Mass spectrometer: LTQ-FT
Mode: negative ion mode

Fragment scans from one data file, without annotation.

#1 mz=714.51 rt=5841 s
255.25 37
256.33 9
279.23 100
280.33 25
452.28 14
453.30 5

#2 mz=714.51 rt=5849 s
255.21 40
279.24 100
452.28 20

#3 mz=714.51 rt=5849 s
255.23 35
256.25 43
257.34 9
279.24 78
280.25 100
281.26 55
452.31 4
453.34 14
454.29 13

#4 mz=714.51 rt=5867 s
255.19 38
256.33 8
279.23 100
280.23 27
452.32 16

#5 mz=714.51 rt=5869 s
255.29 41
279.23 100
452.37 21

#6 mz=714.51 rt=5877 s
255.24 38
256.29 34
257.29 14
279.24 73
280.26 100
281.29 62
452.29 10
453.35 16
454.25 19

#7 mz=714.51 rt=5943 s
255.24 41
256.32 9
279.24 100
280.24 27
452.28 16
453.39 5

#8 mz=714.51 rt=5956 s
255.23 41
256.30 36
257.36 11
279.23 85
280.25 100
281.30 62
452.29 7
453.29 19
454.39 18

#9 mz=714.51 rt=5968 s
255.22 40
256.23 10
279.23 100
280.25 33
452.31 15
453.31 6

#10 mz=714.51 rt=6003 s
255.28 36
279.23 100
452.35 16

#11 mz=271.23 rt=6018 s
225.22 100

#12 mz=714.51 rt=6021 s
255.23 38
256.28 10
279.23 100
280.24 26
452.28 14
453.33 4

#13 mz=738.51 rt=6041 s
279.20 100
280.25 23
281.28 61
458.32 7
459.45 5
476.34 8
478.22 11

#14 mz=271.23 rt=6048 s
225.22 100

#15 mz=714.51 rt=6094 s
255.23 39
256.27 33
257.26 10
279.23 72
280.28 100
281.28 57
452.34 11
453.39 13
454.41 13

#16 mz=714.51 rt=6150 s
255.24 36
256.32 9
279.23 100
280.22 32
452.26 14

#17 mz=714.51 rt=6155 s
255.20 39
279.23 100
452.36 20

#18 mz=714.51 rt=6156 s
255.23 36
256.30 11
279.24 100
280.22 28
452.33 16
453.29 5

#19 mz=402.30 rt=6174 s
146.98 22
164.07 100
254.23 17
266.31 14
358.43 4

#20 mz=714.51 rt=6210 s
255.22 38
279.24 100
452.35 15
